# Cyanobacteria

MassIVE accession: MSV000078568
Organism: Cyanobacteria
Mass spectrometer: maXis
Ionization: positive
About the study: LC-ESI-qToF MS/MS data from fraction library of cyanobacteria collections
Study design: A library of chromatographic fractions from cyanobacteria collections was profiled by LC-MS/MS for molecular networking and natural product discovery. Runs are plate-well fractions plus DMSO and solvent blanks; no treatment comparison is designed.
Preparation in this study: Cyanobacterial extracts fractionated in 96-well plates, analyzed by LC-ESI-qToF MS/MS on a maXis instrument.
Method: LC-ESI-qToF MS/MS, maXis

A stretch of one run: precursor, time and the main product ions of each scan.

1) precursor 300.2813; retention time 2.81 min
strong (>30%): 300.2768
medium (5-30%): 140.1443 149.0967 162.9721 171.1270 179.9628 209.1538 210.1523 219.0962 222.0128 257.2449 263.1206 263.7341 283.1738

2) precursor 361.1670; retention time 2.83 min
strong (>30%): 361.1630
medium (5-30%): 131.0861 139.1114 142.0802 165.0845 169.0997 247.1292 289.1838 291.1953 307.1904 317.1342 327.1641 345.1688 359.1479

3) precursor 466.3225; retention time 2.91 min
strong (>30%): 412.2837 413.2886 430.2948
medium (5-30%): 143.0854 187.1130 197.1344 199.1466 223.1488 227.1392 241.1598 338.2659 431.2972 448.3024 449.3207

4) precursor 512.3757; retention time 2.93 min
strong (>30%): 114.1292 122.0364 160.1501 167.0690 174.0844 223.0984 242.1144 330.0823 336.1194 361.0937 365.0723 428.0156 475.1793 510.2532

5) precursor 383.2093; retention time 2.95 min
strong (>30%): 295.1149 381.1890 383.2052
medium (5-30%): 109.0630 117.0729 135.0778 165.0876 187.0734 218.1267 263.1248 315.1947 349.1997 363.1797 365.1941

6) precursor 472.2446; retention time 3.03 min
strong (>30%): 161.0556 189.0481 243.1334 289.1068 344.1986 437.2279 438.2316 470.1861
medium (5-30%): 152.0567 167.0730 245.0813 255.1191 319.0677 325.1329

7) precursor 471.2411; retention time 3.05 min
strong (>30%): 471.2363
medium (5-30%): 160.0885 161.0582 189.0500 205.0823 222.0860 243.1374 251.0842 271.1634 289.1075 323.0819 437.2292 439.2141 469.3782

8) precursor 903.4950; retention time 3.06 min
strong (>30%): 455.2388 471.2339
medium (5-30%): 243.1345 244.1422 273.1083 274.1064 289.1062 327.1999 438.2311 453.2264 456.2421 472.2378 473.2389 534.3479

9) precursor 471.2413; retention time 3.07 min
strong (>30%): 471.2348
medium (5-30%): 189.0553 243.1352 244.1330 257.1211 271.1669 289.1044 290.1088 343.1874 392.1799 469.2202
weak (<5%): 247.0964 263.0948 439.1886

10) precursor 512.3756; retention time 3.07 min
strong (>30%): 114.1282 512.3682
medium (5-30%): 115.1306 160.1325 510.2020
weak (<5%): 131.0874 137.1000 142.0849 182.1535 227.0637 245.1292 257.1214 281.1313 289.1382

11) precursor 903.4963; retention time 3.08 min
strong (>30%): 273.1085 455.2390 456.2455 471.2353
medium (5-30%): 243.1360 271.1694 289.1060 290.1058 438.2359 453.1879 453.2268 457.2439 472.2404 473.2455

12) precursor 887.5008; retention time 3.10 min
strong (>30%): 455.2405
medium (5-30%): 243.1365 273.1100 327.1949 437.2272 438.2296 439.2414 453.2228 454.2256 456.2416 457.2536 459.2628 471.2363 472.2395

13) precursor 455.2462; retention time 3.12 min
strong (>30%): 455.2415
medium (5-30%): 114.1275 160.0859 219.1328 243.1365 273.1106 273.1398 301.1402 437.2249 453.2206
weak (<5%): 131.0852 327.1971 328.1928 423.2108

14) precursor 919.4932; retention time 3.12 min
strong (>30%): 471.2358 472.2393
medium (5-30%): 243.1359 244.1371 289.1044 437.2281 473.2457
weak (<5%): 160.0885 189.0500 271.1682 290.1089 343.1837 439.2184 487.2396

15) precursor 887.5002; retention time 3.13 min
strong (>30%): 437.2300 438.2342 455.2402 471.2353
medium (5-30%): 231.1386 243.1358 273.1092 289.1041 423.2324 439.2325 453.2238 454.2281 456.2408 472.2388

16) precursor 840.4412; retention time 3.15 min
strong (>30%): 289.1050 471.2375 472.2371
medium (5-30%): 160.0846 189.0550 243.1347 271.1673 272.1679 295.0875 389.1405 392.1790 437.2289 455.2404 473.2348

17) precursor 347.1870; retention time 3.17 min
strong (>30%): 345.1679
medium (5-30%): 135.0776 153.0569 165.0522 203.1077 205.0810 220.1206 227.1048 229.1172 260.1350 260.1651 261.1384 301.1407 329.1759

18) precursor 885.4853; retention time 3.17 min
strong (>30%): 437.2286 438.2315 453.2234 471.2328
medium (5-30%): 243.1363 289.1031 435.2238 439.2429 440.2451 454.2249 455.2397 471.1743 472.2328 473.2390

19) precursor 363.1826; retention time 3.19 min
strong (>30%): 165.0521 205.0835 245.1149 317.1368 363.1779
medium (5-30%): 153.0530 199.0736 206.0856 207.0978 259.1305 277.1067 299.1245 318.1371 329.1734

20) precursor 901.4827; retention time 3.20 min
strong (>30%): 453.2236 454.2253 455.2383 471.2346 472.2364
medium (5-30%): 243.1361 271.0932 273.1102 289.1034 343.1901 437.2274 451.2589 456.2455 457.2425

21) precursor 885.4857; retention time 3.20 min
strong (>30%): 437.2287 453.2251 454.2270 471.2326
medium (5-30%): 231.1333 243.1361 271.0930 289.1048 343.1862 435.2180 438.2345 456.2350 472.2404 473.2471

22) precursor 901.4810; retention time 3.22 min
strong (>30%): 243.1348 453.2246 471.2360
medium (5-30%): 244.1396 271.0942 272.0962 289.1076 343.1905 438.2308 454.2292 455.2389 472.2372 473.2439 901.4785

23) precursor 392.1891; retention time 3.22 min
strong (>30%): 120.9463 133.0637 148.0779 149.0409 215.1049 225.0717 250.0880 257.1471 267.0190 270.1175 288.1679 373.1996 389.1826 389.2821

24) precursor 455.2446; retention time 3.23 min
strong (>30%): 271.0951 453.2274
medium (5-30%): 137.0954 151.0058 163.1182 165.0200 169.0377 243.0322 244.1391 246.1323 257.1151 291.1249 319.1069 321.0511

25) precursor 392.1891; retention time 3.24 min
strong (>30%): 392.1853
medium (5-30%): 95.0832 105.0670 133.0661 150.0584 153.0673 172.9966 191.0697 287.0948 315.1579 315.1986 329.2063 389.6949 390.1948

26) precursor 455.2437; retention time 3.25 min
strong (>30%): 271.0959 453.2242
medium (5-30%): 95.0502 153.0229 165.0611 169.0172 179.0419 191.0378 243.1380 259.1252 301.1428 357.2063 358.1473 455.2434

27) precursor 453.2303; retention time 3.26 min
strong (>30%): 453.2249
medium (5-30%): 243.1347 259.1302 271.0948 272.0954 357.2056 421.2011
weak (<5%): 159.0805 160.0865 231.1375 277.2260 297.1723 435.2166 450.2546

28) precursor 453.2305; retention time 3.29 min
strong (>30%): 453.2258
medium (5-30%): 243.1357 271.0935
weak (<5%): 160.0840 205.1593 267.1231 273.1091 325.1779 327.1251 421.1985 435.2171 451.1609 451.2090 451.2549

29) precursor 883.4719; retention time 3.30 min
strong (>30%): 453.2255 454.2267
medium (5-30%): 243.1380 244.1372 271.0937 273.1092 325.1811 409.1519 455.2315 507.2555
weak (<5%): 160.0836 421.1984 456.2484 883.4617

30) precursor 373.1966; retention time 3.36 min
strong (>30%): 155.0719 173.0812 191.0692 229.1184 231.0995 245.1457 286.1546 293.1738 327.1535 355.1880 371.1807
medium (5-30%): 111.0441 192.0743 287.1251

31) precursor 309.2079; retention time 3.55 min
strong (>30%): 291.1927
medium (5-30%): 91.0625 105.0676 137.0952 147.0841 151.0817 259.1659 260.1703 271.1625 274.1826 277.1737 289.1789 292.1952 307.1877

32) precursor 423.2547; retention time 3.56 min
strong (>30%): 423.2513
medium (5-30%): 74.9540 152.1522 174.0316 184.0978 191.0786 236.1374 251.1026 289.1074 292.1338 421.1909 421.2343
weak (<5%): 215.0943 331.1888

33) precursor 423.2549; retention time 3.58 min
strong (>30%): 423.2497
medium (5-30%): 203.0833 211.0707 227.0186 247.0571 273.1514 277.0665 286.1608 287.0335 289.1279 299.1389 357.1304 413.1749 421.2375

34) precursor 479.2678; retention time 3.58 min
strong (>30%): 153.0128 165.0735 172.9543 219.1709 265.1486 269.2110 275.1682 293.1452 295.1284 310.1960 379.1647 380.1587 403.1826 477.2392

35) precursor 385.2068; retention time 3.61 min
strong (>30%): 309.2040
medium (5-30%): 119.0820 151.0375 155.0854 191.0663 259.1712 291.1944 293.1411 297.2352 306.2061 310.2054 355.1869 383.2592 385.2054

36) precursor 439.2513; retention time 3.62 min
strong (>30%): 257.1144 439.2455
medium (5-30%): 255.0995 258.1179 407.2151 437.2339
weak (<5%): 131.0850 221.1879 269.2108 275.1351 288.1776 363.1188 408.2235 421.2340

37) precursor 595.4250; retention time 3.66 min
strong (>30%): 309.2032
medium (5-30%): 269.2141 291.1947 292.1959 293.1489 307.1855 310.2094 311.1773
weak (<5%): 119.0929 145.0204 151.0424 206.0439 276.1366 301.6815

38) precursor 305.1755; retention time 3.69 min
strong (>30%): 204.1119 237.1837 269.2119
medium (5-30%): 141.0573 177.1639 219.1727 238.1869 245.1158 255.1962 270.2125 289.1782 291.1917 293.1427 303.1595

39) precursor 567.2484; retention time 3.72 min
strong (>30%): 567.2429
medium (5-30%): 116.0588 143.1524 195.1420 212.1569 223.0690 292.1925 295.2111 301.1290 309.2017 343.1402 395.1650 426.2189 485.2637

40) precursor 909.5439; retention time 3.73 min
strong (>30%): 493.2784 494.2843
medium (5-30%): 244.1413 257.1163 258.1185 393.1899 437.2263 439.2461 495.2798 496.2803 909.5304
weak (<5%): 331.1722 334.2580 455.2227

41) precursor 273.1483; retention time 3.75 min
strong (>30%): 128.0450 131.0839 135.1241 165.0864 183.1191 207.2226 218.1587 228.0936 241.1215 247.0761 253.1033 257.1487 264.7115 271.1226

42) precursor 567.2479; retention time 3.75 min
strong (>30%): 567.2433
medium (5-30%): 173.0828 206.1125 227.0398 250.0696 251.0736 261.1615 343.1508 369.1493 395.1639 519.2797 534.3021 551.3039 565.3002

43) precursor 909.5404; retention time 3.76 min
strong (>30%): 493.2775
medium (5-30%): 437.2263 439.2453 440.2453 494.2803 495.2821
weak (<5%): 255.0989 257.1114 273.1472 307.1214 359.2137 475.2650 496.2814 681.3247

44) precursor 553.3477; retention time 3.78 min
strong (>30%): 165.0230 235.0998 253.1103 267.1274 273.1417 275.1314 276.1292 285.1350 293.1431 325.1686 535.3282 536.3281 553.3425
medium (5-30%): 327.1574

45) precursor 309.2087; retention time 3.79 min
strong (>30%): 309.2053
medium (5-30%): 291.1936
weak (<5%): 149.0572 259.1673 277.1769 292.1966

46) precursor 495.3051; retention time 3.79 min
strong (>30%): 235.1019 267.1277 493.2754 495.2985
medium (5-30%): 223.0991 247.1670 251.1616 253.1103 254.1145 268.1278 271.1212 285.1382 286.1384
weak (<5%): 221.0903

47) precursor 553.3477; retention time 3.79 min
strong (>30%): 165.0233 267.1258 273.1425 275.1333 285.1371 535.3325 553.3417
medium (5-30%): 235.1012 253.1105 293.1398 325.1700 327.1496 343.1745 536.3332

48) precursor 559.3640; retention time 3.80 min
strong (>30%): 273.1439 331.1850
medium (5-30%): 274.1473 332.1894
weak (<5%): 274.9569 290.1271 309.1943 311.1552 313.1790 329.1634 331.1353 333.1942 335.1469 559.3687

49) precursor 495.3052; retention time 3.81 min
strong (>30%): 267.1266 495.2997
medium (5-30%): 161.1321 179.1463 235.1004 247.1697 253.1104 265.1827 268.1323 285.1361 286.1381 493.2782
weak (<5%): 236.1048 273.1412

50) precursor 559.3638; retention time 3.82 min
strong (>30%): 273.1432 331.1858
medium (5-30%): 274.1451 332.1885
weak (<5%): 109.0659 219.1738 251.1591 271.0808 309.2083 313.1768 329.1654 331.2511 333.1931 559.3557

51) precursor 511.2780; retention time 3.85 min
strong (>30%): 249.0758 251.0724 269.0821 283.0988 479.2414 480.2441 481.2515
medium (5-30%): 179.0536 207.0826 250.0822 284.0703 285.1014 301.1105 314.1186

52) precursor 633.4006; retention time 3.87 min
strong (>30%): 331.1845 347.1805
medium (5-30%): 179.0108 309.2093 325.1971 332.1888 333.2032 335.1824 335.2204 348.1751 349.1742 349.2018 350.1731 364.1514

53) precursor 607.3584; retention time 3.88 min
strong (>30%): 309.2042
medium (5-30%): 205.0842 291.1940 305.1718 325.1985 326.1989
weak (<5%): 147.0779 206.0907 235.1665 245.1149 287.1551 303.1211 306.1722 310.2061

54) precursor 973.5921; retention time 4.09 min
strong (>30%): 297.1426 329.1705 671.3693 672.3739
medium (5-30%): 298.1462 313.1755 319.1259 330.1731 347.1762 369.1631 480.2010 665.3402 667.3615 673.3760

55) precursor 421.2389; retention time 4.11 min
strong (>30%): 122.1066 123.0475 166.9941 178.9733 291.1220 357.1977 419.2186
medium (5-30%): 81.0434 150.9516 175.1466 233.1289 239.0640 337.1340 419.2786

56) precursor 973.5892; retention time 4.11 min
strong (>30%): 297.1417 329.1680 369.1605 671.3704
medium (5-30%): 173.0187 298.1439 313.1740 319.1227 330.1729 347.1784 370.1619 669.3435 672.3743 673.3666

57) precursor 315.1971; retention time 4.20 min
strong (>30%): 313.1774 315.1938
medium (5-30%): 101.0033 121.0642 154.9997 174.0791 181.1553 257.2039 275.1976 291.1295 297.1874 299.2028 309.1373 311.1510

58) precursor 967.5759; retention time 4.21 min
strong (>30%): 194.9926 297.1425 329.1654 369.1627 441.1574 665.3533 666.3575 671.3676
medium (5-30%): 206.9909 313.1062 325.1987 347.1748 429.1556 667.3620

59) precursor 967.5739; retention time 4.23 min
strong (>30%): 297.1423 329.1732 665.3558 666.3542 671.3708
medium (5-30%): 176.9847 313.1048 319.1235 331.1205 369.1624 429.1570 603.3255 661.3600 667.3569

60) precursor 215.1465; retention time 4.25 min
strong (>30%): 181.1597 182.1634
medium (5-30%): 97.0670 106.0442 123.1163 131.0418 136.9881 137.1303 145.1066 149.1817 161.1338 182.0670 183.1716 213.1845

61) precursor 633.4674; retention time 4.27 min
strong (>30%): 328.2250
medium (5-30%): 285.1483 325.1986 329.2277 331.1898
weak (<5%): 151.0370 235.1646 244.1458 325.1208 326.1141 326.2016 327.2102 329.1419 330.2296

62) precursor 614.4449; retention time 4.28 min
strong (>30%): 328.2245
medium (5-30%): 204.1129 285.1499 309.2024 313.1761 314.1776 325.1968 329.2258 331.1854 332.1948
weak (<5%): 151.0366 307.1888 327.1796 347.1476

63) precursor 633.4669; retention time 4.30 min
strong (>30%): 328.2249
medium (5-30%): 325.1171 325.1987 329.2285 331.1886
weak (<5%): 245.1163 313.1776

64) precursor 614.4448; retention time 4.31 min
strong (>30%): 309.2025 328.2248 329.2265 331.1877
medium (5-30%): 285.1473 307.1891 310.2075 313.1754 314.1817 325.1173 325.1947 332.1882 347.1556
weak (<5%): 327.1205

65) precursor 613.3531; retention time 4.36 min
strong (>30%): 307.1879
medium (5-30%): 275.1624 297.1451 308.1915 328.2226 329.1692 331.1871
weak (<5%): 150.0654 164.0786 245.1154 291.1273 313.1724 332.1921 613.3474

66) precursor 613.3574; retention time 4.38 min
strong (>30%): 307.1877
medium (5-30%): 308.1906 331.1862
weak (<5%): 204.1102 275.1621 291.1289 297.1450 307.3441 313.1771 328.2236 329.1683 330.1731 332.1899 611.2585

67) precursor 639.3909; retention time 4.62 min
strong (>30%): 165.0530 331.1875
medium (5-30%): 165.0198 173.0904 329.1382 332.1902
weak (<5%): 107.0837 187.0330 256.1010 314.1767 330.1761 333.1519 334.2426 342.1741

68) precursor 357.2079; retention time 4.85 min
strong (>30%): 229.1197 270.1598 357.2042
medium (5-30%): 150.0653 163.0696 190.0923 230.1229 269.1515 271.1625 311.1532 337.1716 355.1474 355.1924 355.2798

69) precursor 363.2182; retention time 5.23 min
strong (>30%): 363.2151
medium (5-30%): 147.0838 164.1004 235.0040 280.1855 286.3119 293.2101 296.1169 301.1694 321.1679 331.1601 343.2289 361.1641 361.2305

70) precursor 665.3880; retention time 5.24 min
strong (>30%): 271.1295 333.2024 357.2016
medium (5-30%): 190.0966 205.0852 231.0993 315.1964 334.2068 339.1945 340.1907 349.1636 355.1375 358.2041 359.2124

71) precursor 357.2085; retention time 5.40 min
strong (>30%): 191.0689 213.1247 231.1003 357.2043
medium (5-30%): 121.0269 150.0648 179.0704 214.1292 232.1034 279.1925 339.1902 354.2403 355.2421 355.2845

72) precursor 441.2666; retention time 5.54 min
strong (>30%): 273.1098 441.2615
medium (5-30%): 175.0759 237.0072 247.0939 274.1156 275.1288 423.2536
weak (<5%): 177.0936 306.9101 396.3983 409.2886 421.1998 439.2538

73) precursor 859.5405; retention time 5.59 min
strong (>30%): 273.1085 441.2623 442.2616
medium (5-30%): 176.9052 247.0947 274.1139 275.1183 333.6858 409.2303 423.2487 429.2015 437.2213 443.1834 443.2662

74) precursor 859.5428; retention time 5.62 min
strong (>30%): 273.1091 441.2612 442.2616
medium (5-30%): 118.9719 129.9911 214.8811 233.0811 274.1137 423.2514 424.2485 443.1820 443.2697 444.2717 535.1795

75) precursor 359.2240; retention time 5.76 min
strong (>30%): 189.0897 230.1272 271.1315 359.2193
medium (5-30%): 135.0791 150.0633 161.1327 191.0666 231.1305 233.1146 259.1343 272.1327 273.1486 357.1953

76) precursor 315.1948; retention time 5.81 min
strong (>30%): 315.1911
medium (5-30%): 313.2003
weak (<5%): 119.0949 129.0694 134.0364 141.0595 145.1021 157.1044 171.1139 210.9955 217.1521 258.1914 286.0934 289.1346

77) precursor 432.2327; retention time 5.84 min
strong (>30%): 432.2269
medium (5-30%): 121.1036 171.1190 178.9761 184.9873 255.0635 271.2958 277.1458 353.2415 387.1913 409.2395 420.6559 430.2568 430.3219

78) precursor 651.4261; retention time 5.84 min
strong (>30%): 315.1899 381.1965
medium (5-30%): 281.1145 293.1134 316.1952 317.1982 318.2086 363.1937 364.1921 380.1506 382.2021 383.2137 383.2713 649.3682

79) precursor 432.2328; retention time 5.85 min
strong (>30%): 432.2279
weak (<5%): 131.0735 146.1220 148.0799 149.1280 189.0398 189.0672 223.1753 243.0564 277.1489 293.2060 353.2439 389.2026 429.2592

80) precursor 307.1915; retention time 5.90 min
strong (>30%): 275.1626 307.1874
medium (5-30%): 121.0249 133.0644 149.1356 220.9365 276.1653 305.1596
weak (<5%): 154.0758 163.1486 166.0441 276.9042 305.2224 305.2422

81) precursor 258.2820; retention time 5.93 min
strong (>30%): 258.2798
medium (5-30%): 227.1266 256.1647 256.2972
weak (<5%): 105.0663 111.1166 124.9892 128.0674 129.0513 139.1114 157.0221 157.1035 210.0570 214.0100

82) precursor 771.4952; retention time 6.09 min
strong (>30%): 771.4851
medium (5-30%): 107.0839 129.0583 157.0723 207.0996 226.9448 335.1535 402.1491 402.2015 406.2425 452.1719 627.3490 767.5346 769.4542

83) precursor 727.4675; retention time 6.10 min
strong (>30%): 116.9654 251.1631 271.1621 286.0468 357.1523 360.2029 363.1970 365.2336 389.1999 392.2212 543.1024 673.2796 685.0483 723.5015

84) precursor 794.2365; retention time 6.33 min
strong (>30%): 447.0663 449.0673 483.0432 485.0403
medium (5-30%): 332.1756 334.1747 390.1117 448.0716 450.0663 451.0650 484.0439 486.0436 487.0372 488.0397

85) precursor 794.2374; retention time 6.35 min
strong (>30%): 332.1766 447.0650 449.0626 483.0424 484.0450 485.0417 487.0360
medium (5-30%): 334.1683 389.1077 448.0652 450.0690 451.0584 486.0448 488.0382

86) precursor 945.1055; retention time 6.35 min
strong (>30%): 447.0660 448.0701 449.0627 450.0647 479.2599 483.0426 484.0425 485.0390
medium (5-30%): 341.2174 427.0769 480.2637 486.0459 487.0385 488.0486

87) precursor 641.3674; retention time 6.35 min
strong (>30%): 332.1753 333.1808 639.4039
medium (5-30%): 174.0159 237.0896 243.1311 259.1356 331.2246 334.1700 335.1734 381.1992 393.1708 553.2845 639.4750

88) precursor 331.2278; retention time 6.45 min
strong (>30%): 331.2247
medium (5-30%): 105.0710 329.1691 329.2491
weak (<5%): 137.1024 151.1158 205.0168 216.1761 231.1408 267.2033 285.8818 291.0842 298.0147 302.9551

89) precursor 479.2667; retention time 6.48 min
strong (>30%): 479.2658
medium (5-30%): 224.1971 293.1493 321.1477 327.1893 336.9999 341.2065 374.9504 380.1733 391.2012 399.1840 461.2451 477.2344 477.2806

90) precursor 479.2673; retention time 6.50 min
strong (>30%): 479.2632
medium (5-30%): 143.0309 143.0642 177.1175 219.7816 341.2077 342.2078 351.2465 364.8754 371.1675 389.2037 429.6812 461.2598 474.7981

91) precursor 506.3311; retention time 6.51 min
strong (>30%): 506.3243
medium (5-30%): 128.9543 133.0867 142.0590 238.1178 288.9199 336.2584 357.2099 369.2316 370.1138 377.4207 466.9595 491.7032 495.7187
